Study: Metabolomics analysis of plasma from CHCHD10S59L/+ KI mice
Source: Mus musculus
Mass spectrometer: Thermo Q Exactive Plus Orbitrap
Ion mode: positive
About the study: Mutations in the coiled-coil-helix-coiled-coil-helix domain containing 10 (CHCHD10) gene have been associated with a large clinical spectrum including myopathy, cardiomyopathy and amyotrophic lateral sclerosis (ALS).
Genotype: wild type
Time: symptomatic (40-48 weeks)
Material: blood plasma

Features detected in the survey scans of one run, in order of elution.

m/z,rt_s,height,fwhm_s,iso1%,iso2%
71.050,81,2.6e6,3,-,-
97.065,81,2.1e6,3,-,-
331.130,81,2.1e6,4,-,-
103.055,81,2.1e6,3,-,-
174.055,81,2.0e6,2,-,-
83.050,81,1.8e6,2,-,-
108.081,81,1.6e6,3,-,-
207.160,81,1.6e6,2,-,-
365.281,81,1.6e6,2,-,-
391.151,81,1.5e6,2,-,-
82.066,81,1.4e6,3,-,-
113.097,81,1.4e6,3,-,-
309.227,81,1.3e6,4,-,-
238.144,81,1.3e6,2,-,-
272.186,81,1.2e6,3,-,-
255.113,81,1.2e6,6,-,-
297.255,81,1.2e6,2,-,-
59.037,81,1.2e6,1,-,-
323.197,81,9.8e5,3,-,-
528.235,81,9.4e5,2,-,-
69.034,81,9.3e5,2,-,-
548.262,81,8.1e5,2,-,-
245.139,81,7.2e5,1,-,-
387.181,81,5.5e5,5,-,-
283.130,81,3.6e6,9,-,-
373.275,81,3.5e6,3,-,-
375.250,81,2.7e6,2,-,-
381.312,81,2.3e6,2,-,-
339.265,81,2.2e6,3,-,-
245.060,81,2.0e6,2,-,-
209.093,81,2.0e6,2,-,-
69.071,81,1.9e6,2,-,-
110.097,81,1.7e6,3,-,-
596.417,81,1.5e6,2,-,-
333.145,81,1.4e6,6,-,-
295.166,81,1.4e6,2,-,-
140.107,81,1.3e6,4,-,-
65.039,81,1.2e6,3,-,-
381.276,81,1.2e6,2,-,-
136.112,81,1.0e6,3,-,-
84.082,81,1.0e6,3,-,-
251.186,81,1.0e6,3,-,-
226.155,81,9.3e5,1,-,-
339.193,81,8.1e5,3,-,-
347.161,81,8.1e5,2,-,-
526.433,81,7.5e5,1,-,-
129.070,81,6.4e5,12,-,-
58.066,81,5.8e5,2,-,-
100.076,81,3.8e6,3,-,-
159.121,81,3.4e6,2,-,-
353.281,81,3.4e6,2,24,-
244.155,81,3.2e6,7,-,-
290.212,81,2.8e6,3,-,-
86.061,81,2.5e6,3,-,-
157.134,81,2.1e6,2,-,-
80.050,81,1.8e6,3,-,-
72.045,81,1.3e6,1,-,-
266.187,81,1.2e6,2,-,-
106.066,81,1.1e6,3,-,-
143.120,81,1.1e6,3,-,-
494.360,81,9.1e5,2,-,-
121.065,81,7.9e5,11,-,-
385.271,81,7.9e5,3,-,-
170.407,81,6.6e5,3,-,-
360.185,81,6.1e5,2,-,-
323.234,82,3.7e6,5,-,-
627.537,82,2.9e6,2,37,-
464.284,82,2.6e6,2,-,-
362.144,82,2.3e6,2,-,-
500.305,82,2.0e6,2,-,-
374.278,82,1.9e6,2,-,-
295.239,82,1.3e6,3,-,-
369.276,82,1.3e6,2,-,-
73.066,82,1.2e6,2,-,-
189.125,82,1.1e6,2,-,-
391.285,82,1.0e6,3,-,-
157.106,82,9.7e5,9,-,-
273.186,82,9.6e5,2,-,-
59.037,82,8.6e5,2,-,-
693.316,82,8.3e5,1,-,-
546.401,82,8.1e5,2,-,-
189.113,82,3.8e6,3,-,-
159.102,82,2.1e6,2,-,-
96.081,82,1.4e6,3,-,-
166.123,82,1.1e6,3,-,-
144.130,82,1.1e6,3,-,-
337.213,82,9.9e5,3,-,-
774.294,82,9.0e5,2,-,-
113.060,82,9.0e5,1,-,-
313.249,82,8.1e5,3,-,-
99.081,82,6.2e5,6,-,-
801.306,82,2.8e6,4,48,-
787.306,82,2.8e6,3,57,-
347.232,82,2.4e6,2,-,-
123.081,82,2.4e6,4,-,-
174.141,82,1.8e6,2,-,-
482.295,82,1.7e6,2,-,-
240.079,82,1.6e6,2,-,-
256.155,82,1.4e6,3,-,-
226.085,82,1.2e6,3,-,-
285.218,82,1.1e6,2,-,-
478.366,82,9.8e5,2,-,-
410.268,82,9.2e5,2,-,-
201.103,82,9.1e5,8,-,-
294.207,82,8.8e5,5,-,-
223.053,82,8.7e5,2,-,-
269.129,82,8.3e5,3,-,-
267.171,82,7.4e5,3,-,-
98.097,82,7.3e5,4,-,-
94.074,82,6.2e5,2,-,-
397.271,83,1.8e6,2,-,-
531.311,83,5.6e5,5,-,-
773.290,83,2.1e6,5,-,-
297.218,83,1.5e6,2,-,-
244.119,83,1.0e6,4,-,-
582.273,83,8.8e5,7,-,-
759.301,83,6.4e5,5,-,-
258.098,83,1.5e6,8,-,-
658.209,83,8.1e5,5,-,-
59.037,83,6.3e5,3,-,-
295.109,83,5.9e5,3,-,-
480.279,83,2.4e6,7,-,-
206.082,83,9.4e5,7,-,-
120.081,83,6.4e5,1,-,-
167.107,84,1.8e6,6,-,-
329.244,84,1.7e6,4,-,-
271.203,84,6.6e5,3,-,-
386.138,84,1.5e6,9,-,-
775.306,84,7.6e5,4,-,-
130.066,84,7.2e5,14,-,-
198.076,84,7.0e5,3,-,-
315.192,84,9.3e5,9,-,-
143.107,84,3.2e6,8,11,-
233.187,84,2.6e6,6,-,-
91.055,84,1.9e6,3,-,-
715.130,84,1.0e6,4,-,-
174.140,84,5.1e5,2,-,-
391.151,84,5.0e5,3,-,-
131.050,85,1.9e6,7,-,-
261.124,85,1.8e6,6,18,-
161.137,85,1.4e6,5,-,-
713.133,85,1.0e6,4,-,-
696.104,85,9.5e5,3,-,-
74.061,85,8.6e5,4,-,-
194.118,85,7.1e5,3,-,-
698.102,85,6.5e5,4,-,-
370.141,85,6.2e5,5,-,-
284.133,85,5.9e5,5,-,-
695.098,85,8.5e5,4,-,-
697.097,85,6.0e5,4,-,-
144.102,85,7.9e5,9,-,-
657.205,85,1.8e6,7,-,-
170.178,85,8.4e5,5,-,-
159.121,86,1.5e6,4,-,-
304.301,86,5.3e5,2,-,-
125.060,86,7.3e5,12,-,-
631.166,86,6.9e5,4,-,-
624.177,86,6.6e5,5,-,-
821.254,86,5.2e5,5,-,-
789.285,86,1.2e6,5,-,-
138.092,87,7.0e5,9,-,-
323.207,87,6.5e5,5,-,-
174.113,87,3.6e6,9,-,-
597.272,87,1.8e6,7,43,-
632.173,87,1.3e6,9,-,-
793.243,87,7.4e5,3,53,-
650.184,87,6.7e5,7,-,-
161.137,88,1.2e6,3,-,-
835.291,88,6.5e5,5,-,-
533.327,88,2.9e6,4,29,-
128.107,88,2.1e6,10,-,-
516.300,88,1.4e6,4,30,-
498.290,88,1.2e6,4,-,-
462.269,88,7.3e5,3,40,-
86.097,88,8.1e5,9,-,-
654.153,88,6.6e5,6,-,-
301.213,88,3.8e6,7,23,-
142.087,88,1.3e6,10,-,-
208.097,88,1.3e6,13,-,-
265.165,88,8.1e5,5,-,-
169.978,88,5.3e5,8,-,-
120.081,89,1.8e6,11,-,-
388.318,89,6.5e5,4,-,-
201.160,89,2.5e6,9,-,-
357.240,89,1.9e6,18,-,-
652.153,89,1.8e6,6,-,-
335.197,89,1.2e6,9,23,-
325.213,89,7.7e5,8,-,-
313.213,89,6.9e5,9,-,-
194.082,89,1.2e6,10,-,-
253.119,89,6.3e5,11,-,-
243.171,89,5.4e5,7,-,-
225.160,90,1.2e6,9,-,-
697.215,90,7.0e5,6,40,40
651.148,90,3.1e6,6,-,-
653.145,90,1.0e6,5,-,-
162.055,90,1.1e6,8,-,-
666.135,90,9.8e5,4,-,-
215.176,91,5.4e5,8,-,-
156.110,91,1.8e6,10,-,-
291.192,91,6.2e5,4,-,-
119.086,92,2.1e6,17,-,-
301.177,92,1.2e6,12,-,-
305.208,92,1.1e6,4,-,-
252.087,92,8.2e5,6,-,-
233.093,92,7.6e5,8,-,-
147.064,92,5.8e5,10,-,-
121.029,92,1.2e6,5,-,-
269.187,92,5.8e5,7,-,-
247.108,92,2.2e6,13,20,-
667.140,92,6.2e5,4,-,-
252.160,92,6.0e5,10,-,-
131.090,92,5.8e5,25,-,-
350.208,92,5.4e5,18,-,-
272.150,92,5.4e5,12,-,-
195.077,92,2.9e6,5,12,-
167.071,92,2.2e6,7,13,-
256.155,92,1.8e6,8,-,-
137.046,92,1.8e6,14,-,-
90.056,92,1.4e6,6,-,-
355.224,92,1.2e6,12,-,-
212.129,92,9.6e5,14,-,-
199.181,92,6.5e5,6,-,-
183.102,92,6.4e5,16,-,-
309.182,92,5.8e5,19,-,-
327.192,92,5.3e5,7,-,-
124.076,92,5.2e5,12,-,-
189.960,92,5.1e5,4,-,-
370.308,92,5.1e5,3,-,-
234.098,92,5.0e5,10,-,-
250.094,93,3.6e6,12,9,-
191.107,93,3.0e6,19,15,-
251.103,93,2.8e6,7,14,-
300.145,93,2.8e6,5,14,-
298.098,93,2.8e6,5,-,-
200.129,93,2.7e6,5,14,-
347.125,93,2.6e6,14,23,-
224.129,93,2.5e6,8,16,-
209.118,93,1.8e6,16,-,-
174.055,93,1.6e6,7,-,-
232.155,93,1.4e6,9,-,-
239.103,93,1.3e6,8,-,-
238.144,93,1.3e6,7,-,-
182.082,93,1.2e6,7,-,-
225.113,93,1.1e6,7,-,-
179.107,93,1.1e6,6,-,-
194.118,93,1.1e6,44,-,-
197.093,93,1.1e6,7,-,-
207.102,93,1.1e6,7,-,-
267.135,93,1.1e6,6,-,-
161.096,93,1.0e6,9,-,-
232.119,93,9.3e5,6,-,-
315.102,93,9.2e5,4,-,-
240.160,93,8.0e5,9,-,-
223.145,93,7.7e5,8,-,-
240.124,93,7.4e5,8,-,-
189.091,93,7.2e5,6,-,-
136.062,93,7.1e5,8,-,-
254.139,93,6.9e5,6,-,-
228.098,93,6.3e5,8,-,-
237.088,93,6.2e5,5,-,-
132.102,93,2.7e6,20,-,-
160.097,93,2.1e6,11,-,-
136.076,93,1.5e6,8,-,-
239.140,93,1.1e6,8,-,-
351.193,93,8.8e5,10,-,-
284.150,93,5.6e5,7,-,-
221.117,93,5.2e5,3,-,-
343.224,93,5.1e5,14,-,-
74.097,93,1.6e6,32,-,-
224.092,93,1.6e6,6,-,-
166.087,93,1.2e6,15,-,-
270.171,93,1.1e6,11,-,-
230.139,93,7.9e5,8,-,-
251.078,93,6.5e5,11,-,-
121.065,93,6.4e5,18,-,-
206.118,93,5.7e5,9,-,-
309.192,93,5.6e5,6,-,-
286.129,93,5.4e5,8,-,-
200.092,94,1.0e6,9,-,-
258.134,94,8.6e5,9,-,-
203.111,94,8.5e5,7,-,-
254.103,94,8.5e5,9,-,-
178.087,94,7.3e5,7,-,-
181.061,94,6.9e5,6,-,-
238.108,94,6.1e5,6,-,-
198.113,94,5.2e5,14,-,-
177.092,94,6.1e5,13,-,-
127.051,94,3.3e6,8,-,-
120.045,94,1.2e6,6,-,-
196.097,94,5.7e5,8,-,-
86.061,95,1.9e6,18,-,-
151.116,95,1.0e6,16,-,-
170.082,95,8.7e5,11,-,-
184.047,95,7.4e5,8,-,-
154.050,95,5.4e5,7,-,-
436.162,95,7.4e5,13,-,-
225.088,95,1.1e6,9,-,-
267.098,95,6.9e5,9,-,-
156.066,95,5.6e5,8,-,-
251.150,95,7.5e5,6,-,-
81.034,96,6.7e5,12,-,-
174.059,97,5.5e5,6,-,-
630.158,97,1.7e6,4,41,-
117.055,97,5.7e5,12,-,-
150.059,97,6.5e5,6,-,-
187.145,98,1.8e6,14,-,-
192.069,98,1.7e6,7,-,-
147.077,98,1.3e6,10,-,-
155.045,98,6.5e5,10,-,-
632.174,98,2.0e6,4,-,-
204.124,98,1.9e6,12,-,-
245.078,98,1.3e6,11,-,-
245.060,98,5.3e5,13,-,-
151.006,98,2.7e6,8,-,-
223.027,98,7.6e5,10,-,-
120.012,99,9.2e5,8,-,-
137.035,99,8.1e5,8,-,-
170.056,99,7.8e5,6,-,-
193.086,99,6.2e5,13,-,-
175.076,99,6.1e5,9,-,-
208.064,99,2.7e6,6,9,-
210.113,99,2.5e6,12,12,-
773.289,99,1.8e6,4,49,-
254.095,99,1.2e6,14,-,-
225.124,99,8.6e5,11,-,-
775.306,99,3.4e6,3,56,16
228.124,99,2.8e6,9,13,-
129.066,99,2.1e6,9,-,-
130.050,99,9.0e5,14,-,-
633.177,99,7.6e5,5,-,-
147.081,99,7.2e5,13,-,-
287.161,99,6.3e5,13,-,-
685.179,99,5.7e5,3,39,-
211.097,99,5.4e5,12,-,-
76.040,100,2.3e6,4,-,-
165.091,100,9.8e5,13,-,-
194.049,100,8.4e5,6,-,-
149.097,100,7.5e5,13,-,-
664.200,100,6.5e5,3,42,-
206.057,100,6.2e5,5,-,-
166.054,100,5.0e5,7,-,-
124.059,100,1.8e6,9,-,-
132.066,100,1.1e6,7,-,-
259.108,100,3.7e6,12,15,-
114.056,100,2.3e6,6,-,-
69.034,100,5.3e5,6,-,-
168.102,100,3.7e6,9,-,-
151.076,100,3.0e6,4,11,-
169.086,100,5.3e5,10,-,-
158.082,101,2.0e6,39,-,-
102.056,101,6.1e5,13,-,-
174.077,101,9.7e5,18,-,-
216.124,102,1.2e6,7,-,-
273.182,102,8.5e5,8,-,-
123.081,102,3.8e6,10,-,-
151.076,102,3.3e6,3,-,-
157.086,102,1.7e6,8,-,-
97.066,102,3.9e6,9,8,-
140.071,102,5.3e5,8,-,-
634.153,102,1.2e6,3,43,-
671.161,103,1.6e6,4,45,36
687.157,103,6.9e5,3,48,38
654.135,103,2.0e6,4,47,36
279.135,103,1.8e6,7,-,-
214.108,103,8.2e5,18,-,-
324.266,103,1.7e6,2,-,-
336.193,103,7.7e5,16,-,-
229.155,103,6.5e5,7,-,-
285.182,103,5.6e5,5,-,-
299.197,103,5.6e5,4,-,-
226.108,104,6.5e5,9,-,-
703.189,104,2.0e6,3,-,-
686.162,104,5.9e5,3,-,-
685.154,104,5.3e5,3,-,-
286.177,105,9.2e5,7,-,-
705.186,105,7.3e5,3,42,-
616.179,105,2.7e6,1,41,-
240.171,105,1.8e6,1,-,-
140.107,105,1.4e6,7,-,-
337.261,105,1.3e6,2,-,-
270.182,105,1.2e6,2,-,-
210.161,105,1.1e6,1,-,-
226.181,105,7.9e5,1,-,-
704.192,105,7.9e5,3,-,-
182.155,105,7.8e5,3,-,-
143.126,105,7.6e5,2,-,-
247.093,105,7.1e5,10,-,-
669.183,105,7.0e5,1,-,-
183.077,105,1.5e6,10,-,-
151.097,106,1.2e6,9,-,-
214.083,106,5.6e5,10,-,-
273.145,106,1.4e6,9,-,-
162.076,107,1.8e6,6,-,-
240.079,107,7.3e5,5,-,-
137.060,107,7.2e5,6,-,-
320.138,107,5.8e5,9,-,-
105.034,107,2.7e6,2,-,-
240.171,107,2.3e6,1,-,-
337.261,107,2.0e6,2,-,-
